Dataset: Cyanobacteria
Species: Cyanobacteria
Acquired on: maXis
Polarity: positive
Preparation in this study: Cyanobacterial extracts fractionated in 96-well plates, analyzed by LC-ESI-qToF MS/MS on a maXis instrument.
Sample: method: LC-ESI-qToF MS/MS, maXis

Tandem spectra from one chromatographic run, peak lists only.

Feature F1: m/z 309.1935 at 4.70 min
95.053|10;109.101|10;119.087|8;120.049|8;121.061|20;122.064|12;126.000|9;138.068|8;143.033|9;145.061|8;149.094|21;150.036|8;165.057|8;166.130|9;193.116|12;194.127|32;207.102|9;221.113|8;223.132|9;229.191|8;230.969|7;231.137|9;235.082|8;235.129|100;236.131|20;237.133|9;240.104|11;249.149|9;251.198|17;256.079|8;264.212|8;289.215|9;291.196|23;292.216|9;293.212|15;293.280|7

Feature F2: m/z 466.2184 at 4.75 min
149.036|23;165.131|38;183.141|23;192.107|21;203.100|23;206.058|25;207.139|22;217.080|24;222.094|24;235.129|26;239.069|25;251.195|25;253.060|27;257.106|22;259.197|32;265.055|29;284.140|34;295.213|24;298.143|27;299.097|26;307.162|29;315.174|25;316.192|25;317.155|25;326.178|22;338.188|25;363.180|23;385.232|24;389.262|43;423.322|27;427.077|35;447.324|21;452.148|25;453.012|31;464.254|100;464.320|28

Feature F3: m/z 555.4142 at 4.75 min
100.111|19;107.087|17;108.082|17;109.100|14;146.120|30;147.125|14;164.110|15;180.099|27;184.132|16;195.081|14;200.161|15;212.130|20;244.185|16;284.130|19;285.161|16;299.131|32;325.162|14;331.162|17;338.188|14;339.085|15;341.251|51;344.208|29;345.206|34;355.254|31;360.228|17;377.248|13;395.195|100;413.202|35;427.220|54;445.227|22;453.542|14;495.315|14;511.740|17;527.273|47;527.363|14;552.963|16

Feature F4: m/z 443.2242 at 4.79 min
109.102|9;135.080|9;149.026|10;156.139|19;181.082|9;190.063|8;190.176|8;201.055|11;205.079|10;219.165|9;236.199|8;253.073|8;271.106|41;272.110|11;290.140|8;298.000|9;309.199|11;311.166|10;325.169|11;358.164|14;359.215|25;360.222|10;361.236|35;362.239|13;368.434|9;377.237|9;380.654|8;383.220|38;384.224|10;403.247|11;405.271|10;426.242|100;427.243|29;428.242|54;441.149|17;441.294|18

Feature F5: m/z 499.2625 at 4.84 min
56.892|3;113.060|3;121.102|9;128.111|3;133.083|4;134.096|15;135.103|3;139.110|3;146.122|5;169.158|3;171.926|3;201.115|3;226.146|3;243.984|3;244.135|100;245.137|30;256.154|8;257.160|3;261.117|3;264.144|3;289.246|3;310.211|3;352.282|4;373.200|3;382.155|3;388.217|5;410.234|6;411.237|6;418.241|3;439.105|3;443.258|4;481.292|10;482.292|7;497.232|5;497.262|4;497.398|15

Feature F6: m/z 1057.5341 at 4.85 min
188.112|4;199.029|5;370.975|4;405.145|3;458.188|4;487.099|3;513.138|4;521.258|28;522.258|6;527.266|4;528.281|4;543.324|4;546.339|4;555.115|4;559.298|100;560.303|29;560.397|5;561.301|11;563.247|3;563.351|3;568.305|4;581.315|5;604.242|4;613.400|4;652.637|3;664.691|5;673.117|5;703.635|4;708.373|4;723.459|4;734.237|4;771.846|3;776.276|4;835.164|4;871.403|4;918.843|4

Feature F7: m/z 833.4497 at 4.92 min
121.100|7;134.099|7;189.161|6;231.111|11;259.201|6;299.000|9;309.210|8;319.090|7;344.195|7;355.166|8;359.220|6;371.151|8;404.192|7;434.293|7;439.142|7;452.141|8;457.145|6;465.195|6;479.255|6;499.204|6;521.148|9;521.264|100;522.264|42;523.358|6;526.322|6;526.623|6;553.211|6;581.260|8;656.353|7;672.259|7;714.407|7;741.257|6;745.321|7;794.482|7;829.461|7;831.595|8

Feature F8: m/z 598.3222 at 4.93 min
140.915|7;149.096|8;173.100|11;177.134|8;204.134|8;207.101|25;208.111|8;210.152|9;217.113|11;226.952|8;239.051|7;244.083|9;254.128|11;265.097|7;283.051|7;291.188|8;308.787|7;309.204|100;310.211|11;313.176|20;346.199|8;377.228|7;389.146|7;414.214|11;435.280|8;453.102|9;485.282|9;486.304|10;509.672|8;515.299|7;551.107|8;555.184|9;555.916|8;560.298|7;566.093|7;596.390|8

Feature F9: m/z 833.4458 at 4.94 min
79.954|4;197.988|3;231.102|3;288.934|3;321.138|4;331.220|5;335.216|3;355.158|3;368.189|3;369.186|3;395.220|3;412.149|4;429.191|5;430.283|4;437.263|3;453.148|4;461.298|3;498.146|3;513.237|3;516.126|4;516.655|3;521.261|100;521.362|3;522.263|28;523.272|9;524.277|6;526.317|3;546.217|4;564.843|3;621.762|4;682.390|3;684.429|5;699.938|3;724.700|5;829.524|4;831.525|8

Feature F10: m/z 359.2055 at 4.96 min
130.071|14;133.100|15;143.083|17;145.102|16;159.116|13;159.965|13;175.072|12;198.002|13;202.092|13;209.152|15;215.050|16;219.132|13;222.124|16;228.177|15;243.084|22;245.154|16;247.024|15;248.205|15;270.153|19;273.105|15;275.202|13;281.154|12;299.166|13;299.213|15;304.236|12;312.118|12;315.191|22;317.148|16;319.037|14;325.171|13;329.219|12;330.208|24;340.167|15;341.194|19;357.148|16;357.203|100

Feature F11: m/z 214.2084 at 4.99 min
102.086|89;108.843|61;123.037|67;125.097|58;125.988|82;130.039|76;131.003|62;132.993|86;133.059|59;134.978|74;141.957|74;145.116|77;147.981|68;154.946|82;157.104|55;159.116|65;162.079|58;163.081|68;163.148|58;169.101|91;171.089|53;174.075|73;174.101|100;174.987|64;175.066|80;178.086|83;179.105|58;188.065|56;192.096|80;199.132|61;211.063|79

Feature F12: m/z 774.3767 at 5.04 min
356.155|43;396.193|28;419.255|43;489.250|29;556.301|32;564.278|100;569.346|28;608.304|27;671.390|39;699.371|92;730.374|88;731.384|35

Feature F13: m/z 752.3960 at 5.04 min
100.110|26;134.097|26;138.130|9;139.086|17;162.092|51;163.100|10;182.119|9;190.085|54;216.101|8;221.115|9;223.108|45;225.159|9;237.125|23;245.126|9;253.154|100;254.158|18;258.147|8;259.144|16;334.173|8;339.189|7;386.241|16;389.217|7;403.223|48;404.226|20;419.252|9;437.264|12;453.226|10;494.277|10;500.276|57;501.280|12;528.265|21;529.271|16;597.334|9;625.319|12;628.374|7;655.379|11

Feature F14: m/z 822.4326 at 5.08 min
134.095|23;222.148|28;232.062|23;264.097|22;277.070|22;278.105|34;333.179|28;357.206|28;361.298|23;376.905|28;389.264|24;400.174|25;418.998|24;429.227|24;435.219|34;443.164|23;464.248|23;465.262|28;479.225|28;483.579|25;493.277|26;501.229|26;504.306|34;509.234|100;510.238|33;513.316|23;540.299|25;565.283|25;595.318|51;596.319|30;654.402|25;674.418|24;775.407|26;792.444|39;793.456|26;800.448|25

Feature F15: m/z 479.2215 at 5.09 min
95.087|1;123.116|1;138.039|4;149.097|1;158.113|1;166.068|1;192.078|1;204.086|2;206.099|3;246.138|1;248.148|100;249.150|17;250.144|3;250.185|1;293.114|1;308.231|1;311.145|1;371.214|2;395.686|1;396.206|1;410.207|3;412.200|1;415.191|9;416.196|2;433.199|18;434.200|7;435.192|1;436.199|1;460.192|1;462.196|1;476.293|2;477.236|2

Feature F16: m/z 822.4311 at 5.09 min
147.115|30;213.132|25;305.154|21;313.156|36;329.144|24;347.222|21;357.221|24;360.221|22;381.212|23;391.144|22;395.695|29;400.185|23;401.183|38;404.220|23;444.250|23;482.236|23;487.284|26;504.301|79;509.239|100;510.239|69;519.201|25;522.262|23;525.236|42;532.309|24;563.341|23;568.326|25;577.094|30;588.273|23;595.322|48;612.838|23;619.165|26;647.375|23;655.074|25;673.411|23;792.447|27;793.447|22

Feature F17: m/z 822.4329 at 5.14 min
313.154|11;400.183|17;401.179|6;489.311|8;504.301|12;509.236|100;510.237|18;511.241|6;514.282|6;525.228|6;532.298|12;565.299|9;595.311|24;596.311|14;613.319|20;614.320|10;792.450|20;793.445|12;804.451|12;806.465|6

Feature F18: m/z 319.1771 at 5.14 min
105.070|60;107.085|53;131.081|66;139.110|47;145.100|64;151.162|45;155.144|42;160.074|58;164.085|44;167.083|46;167.915|58;168.070|60;177.124|41;209.126|45;217.183|46;225.219|52;229.194|45;238.141|54;246.299|46;256.908|42;261.201|52;272.248|60;273.188|100;275.195|45;277.269|42;280.143|48;287.239|41;289.249|49;303.225|58;305.157|42;308.151|65;316.302|44;317.164|45;317.218|68;317.293|48

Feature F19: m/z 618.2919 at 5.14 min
113.094|37;138.034|30;181.084|26;185.034|34;203.112|28;243.164|26;272.110|32;299.031|28;313.177|26;319.191|100;320.189|29;322.205|33;356.115|34;361.919|30;363.177|34;403.680|33;411.265|26;449.263|33;452.215|99;453.220|27;463.857|28;465.251|28;466.777|34;488.083|26;496.748|30;529.269|43;529.372|36;537.309|27;546.003|45;552.327|29;554.739|28;555.175|31;557.301|28;558.335|28;564.267|53;570.158|37

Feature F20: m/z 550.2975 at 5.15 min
123.121|52;158.118|48;202.118|46;204.029|37;209.083|44;233.115|44;233.152|44;234.159|49;271.096|45;272.093|66;278.327|53;343.844|45;359.032|46;359.258|42;368.265|47;369.271|45;373.205|40;395.687|100;396.190|44;404.684|52;412.288|56;417.158|37;429.033|36;430.853|38;439.059|51;461.037|43;463.270|39;470.154|49;471.259|40;472.266|37;481.253|51;491.275|48;504.255|42;509.358|47;520.744|42;547.357|40

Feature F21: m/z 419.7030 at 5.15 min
97.075|26;117.074|25;134.098|28;149.126|24;159.123|25;181.100|26;182.103|25;186.100|29;188.082|25;188.117|26;205.162|29;208.140|25;225.159|29;231.096|25;243.015|30;253.107|25;263.057|29;263.115|31;270.134|31;273.119|28;273.181|27;275.181|29;284.124|25;288.120|29;297.133|28;300.134|25;302.219|25;306.141|100;315.149|50;326.183|28;335.198|27;340.175|31;389.234|28;399.166|28;417.146|25;417.226|25

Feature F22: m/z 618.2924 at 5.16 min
133.096|5;149.021|5;153.986|4;165.126|5;227.135|6;247.165|6;250.080|5;250.149|5;267.048|4;289.137|4;304.035|4;319.187|100;320.190|39;321.196|5;368.156|5;388.259|6;392.209|6;415.696|4;432.188|5;432.706|6;438.195|13;452.220|10;456.739|5;468.199|6;479.189|5;491.276|5;503.178|6;543.249|5;546.333|5;555.188|5;555.395|5;585.254|4;610.179|5;615.169|5;615.329|5;616.098|6

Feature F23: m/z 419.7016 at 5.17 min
168.079|44;179.071|64;182.152|40;185.102|46;189.090|42;223.097|37;225.195|42;231.066|43;251.153|41;252.120|52;257.055|46;258.119|43;263.121|53;273.184|38;284.130|58;290.184|48;291.135|91;300.133|84;306.139|43;307.149|46;310.773|41;311.675|37;315.148|100;316.143|41;316.660|44;343.176|50;381.159|37;389.231|60;409.104|38;411.220|43;417.223|60

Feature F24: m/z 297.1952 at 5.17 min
102.052|7;107.083|10;123.079|10;134.106|11;135.120|11;139.109|11;145.100|14;147.077|11;147.114|7;149.101|7;149.128|6;153.094|17;161.133|7;163.112|7;163.150|7;164.151|7;168.109|11;169.114|7;173.098|10;187.158|8;187.937|7;190.140|7;191.110|10;205.158|23;206.138|7;215.139|11;223.166|16;233.154|54;234.160|19;251.165|100;251.234|7;252.167|16;268.899|7;269.173|71;270.178|17;279.194|16

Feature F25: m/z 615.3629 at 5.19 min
178.820|1;244.126|1;319.188|100;319.943|1;320.192|19;321.189|3;327.122|1;452.214|3;468.215|1;501.259|1;546.294|2;596.330|2

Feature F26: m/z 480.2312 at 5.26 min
131.089|16;183.141|12;195.097|15;204.097|12;215.152|13;219.197|12;248.146|27;249.153|22;252.149|12;270.122|13;276.222|12;291.192|12;293.111|13;306.124|12;328.234|12;350.180|14;359.179|12;373.285|13;377.157|13;383.244|16;401.219|18;405.219|12;408.102|12;410.206|100;411.210|54;412.205|57;413.115|13;413.268|12;419.127|12;434.209|14;441.309|18;448.218|29;454.178|12;455.337|12;478.227|27;478.283|22

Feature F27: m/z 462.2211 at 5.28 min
111.078|45;122.103|43;123.077|38;123.115|43;129.985|41;133.981|42;145.102|48;151.077|42;152.110|42;168.104|51;178.166|51;179.007|43;180.140|37;219.167|39;228.165|46;239.054|40;251.085|42;280.059|38;293.103|42;313.244|42;315.195|42;349.249|44;381.225|50;385.151|42;385.238|100;386.266|78;399.047|42;403.660|42;419.174|51;427.447|41;428.274|55;429.276|53;434.703|43;439.259|43;458.171|44;459.237|38

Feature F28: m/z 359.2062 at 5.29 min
111.084|25;133.096|28;158.960|26;162.982|29;167.104|26;178.039|38;205.156|27;213.003|32;223.172|28;229.040|25;229.100|25;235.134|32;235.156|35;257.185|25;259.207|32;265.211|26;269.192|29;272.133|26;275.125|30;275.198|32;278.290|27;281.163|26;293.148|36;296.994|32;303.185|29;316.320|35;319.193|32;320.222|27;325.214|39;325.267|26;336.780|26;338.133|35;341.078|35;344.260|26;357.152|47;357.203|100

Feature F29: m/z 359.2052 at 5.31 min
123.115|41;135.117|42;161.136|41;161.935|36;165.129|37;167.140|38;171.113|38;189.099|46;196.900|43;199.113|38;201.058|36;201.081|36;220.942|42;223.074|46;227.180|39;229.059|54;233.149|39;242.163|50;245.192|40;281.173|37;295.152|42;296.305|44;301.224|46;303.123|40;303.229|62;304.237|42;316.041|48;317.184|39;319.041|37;321.181|47;342.310|47;344.254|100;347.040|41;353.391|42;357.206|94;357.273|38

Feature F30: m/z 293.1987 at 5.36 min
109.102|11;115.959|12;131.083|17;137.026|12;138.024|14;138.104|14;140.101|11;143.069|11;143.091|12;149.022|20;149.133|11;150.029|12;155.919|11;157.104|11;160.132|100;161.135|21;176.973|11;189.164|12;191.148|12;195.980|13;199.096|11;199.169|12;201.190|12;205.190|12;212.031|12;220.129|11;242.128|13;245.004|14;247.165|11;247.932|12;250.089|11;269.130|15;273.217|45;275.201|18;277.229|11;291.192|42

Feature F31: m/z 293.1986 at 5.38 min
95.084|25;109.100|15;111.080|16;123.116|17;135.115|15;136.125|18;140.104|52;143.104|16;147.118|14;149.021|38;160.134|100;160.187|17;161.139|27;163.074|16;165.159|19;173.128|14;177.124|16;181.151|17;191.041|16;199.090|15;220.145|15;222.150|18;226.951|17;229.073|15;234.174|17;243.167|15;246.933|18;251.167|14;253.075|19;253.163|25;255.268|15;257.182|14;273.182|15;273.215|26;291.162|14;291.194|51

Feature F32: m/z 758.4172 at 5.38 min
105.074|40;147.116|30;161.125|25;191.143|26;225.162|26;350.180|27;375.216|25;376.279|43;382.286|31;396.201|26;401.284|25;405.253|27;427.242|27;437.134|25;447.198|25;460.171|32;464.249|32;472.296|26;494.330|66;494.563|29;522.311|26;546.351|52;553.349|58;554.358|31;578.377|31;638.397|32;639.410|34;641.810|37;662.382|29;698.428|51;699.423|33;709.304|27;754.400|27;755.931|29;756.375|26;756.450|100

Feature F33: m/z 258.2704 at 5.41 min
108.994|46;113.132|46;129.862|50;138.052|59;155.087|41;155.122|51;158.968|42;159.075|45;159.138|51;161.129|47;163.151|66;164.105|61;166.069|43;166.128|55;169.127|45;173.102|52;175.114|53;175.879|40;187.037|42;189.164|83;196.074|44;201.043|41;203.060|48;206.041|45;210.152|50;210.882|40;215.140|45;220.205|40;221.080|43;224.055|52;225.066|62;226.119|48;240.268|48;256.187|52;256.261|100

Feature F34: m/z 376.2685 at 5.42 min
123.083|11;169.065|10;173.131|10;199.067|10;205.119|12;208.137|10;216.099|14;231.135|9;232.153|12;235.131|16;247.071|9;249.117|11;255.069|12;265.087|9;277.214|16;278.222|23;279.213|10;287.171|10;288.173|10;293.134|11;293.208|100;294.210|55;294.242|13;299.258|11;305.059|10;305.101|11;315.195|11;317.187|9;331.067|11;331.171|10;356.073|12;356.171|11;356.212|10;360.296|11;362.979|11;367.192|10

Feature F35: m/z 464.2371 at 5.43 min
121.096|20;153.061|26;165.085|19;168.085|24;179.108|21;185.133|24;220.093|27;220.132|26;248.124|31;249.131|19;273.013|21;315.194|32;320.218|23;327.185|34;329.248|20;337.233|19;366.181|53;367.186|34;368.175|27;379.137|19;379.241|23;385.233|55;386.266|23;390.765|21;393.212|20;395.123|20;396.676|21;397.109|21;401.718|28;403.200|19;405.100|20;407.057|20;428.279|33;461.178|23;461.250|100;462.236|52

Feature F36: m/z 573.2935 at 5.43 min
104.067|18;145.104|18;155.067|17;173.096|27;180.101|45;181.103|19;212.083|18;215.187|17;219.073|18;234.111|24;308.821|19;313.149|27;337.164|22;345.182|28;351.148|17;361.207|18;363.939|17;389.243|20;390.251|21;393.236|30;409.210|100;410.210|34;427.220|27;429.239|21;441.238|49;442.242|17;459.244|26;460.256|17;464.107|17;472.175|17;483.281|21;540.214|17;541.288|76;542.284|36;570.320|36;571.310|24

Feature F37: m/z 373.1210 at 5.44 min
96.088|4;103.040|3;109.098|3;148.972|2;149.060|3;149.133|3;157.066|3;193.090|3;207.136|3;209.091|3;225.219|3;229.049|3;230.168|3;233.057|3;236.035|3;236.218|4;245.107|3;252.107|3;268.096|3;275.197|5;277.220|6;278.211|3;291.183|3;293.124|2;293.209|100;293.986|3;294.213|18;295.219|3;309.115|3;316.202|4;317.152|3;329.183|3;335.109|3;345.199|2;357.199|4;371.167|5

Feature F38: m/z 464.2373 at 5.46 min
129.054|21;151.081|26;155.117|26;168.109|31;173.081|24;188.106|21;228.116|22;271.050|21;280.992|22;309.133|22;314.203|25;315.196|22;332.212|27;349.140|21;350.178|30;364.053|22;366.181|100;367.182|22;368.177|24;368.716|22;385.232|32;387.218|25;395.122|33;401.237|21;402.250|24;408.122|24;408.219|23;419.089|29;428.278|38;429.279|59;444.157|22;447.291|23;450.306|23;461.252|66;461.322|29;462.245|58

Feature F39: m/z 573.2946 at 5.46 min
97.100|36;109.030|18;114.061|19;124.037|16;125.092|16;131.088|16;134.100|29;143.109|23;170.119|18;180.103|48;243.176|24;244.130|17;263.108|20;300.051|17;313.155|19;319.165|18;322.198|17;340.204|17;345.180|31;346.176|20;387.248|18;389.242|68;393.239|24;409.211|57;410.212|21;411.216|17;427.221|24;441.235|100;442.240|19;459.248|16;469.235|19;491.320|31;541.290|83;542.292|22;543.291|22;544.339|17

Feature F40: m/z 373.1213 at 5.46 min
105.066|2;119.089|3;121.096|3;147.118|3;162.069|3;165.126|3;173.136|2;175.151|2;179.071|2;180.068|2;185.048|2;218.193|3;219.038|3;223.050|2;225.862|2;247.033|2;257.103|2;257.189|2;273.178|2;275.209|2;277.176|2;277.219|5;291.190|2;293.209|100;293.257|3;294.214|16;295.219|3;309.186|2;313.177|3;318.223|2;326.909|2;327.187|2;345.213|3;357.147|3;359.186|3;367.658|3
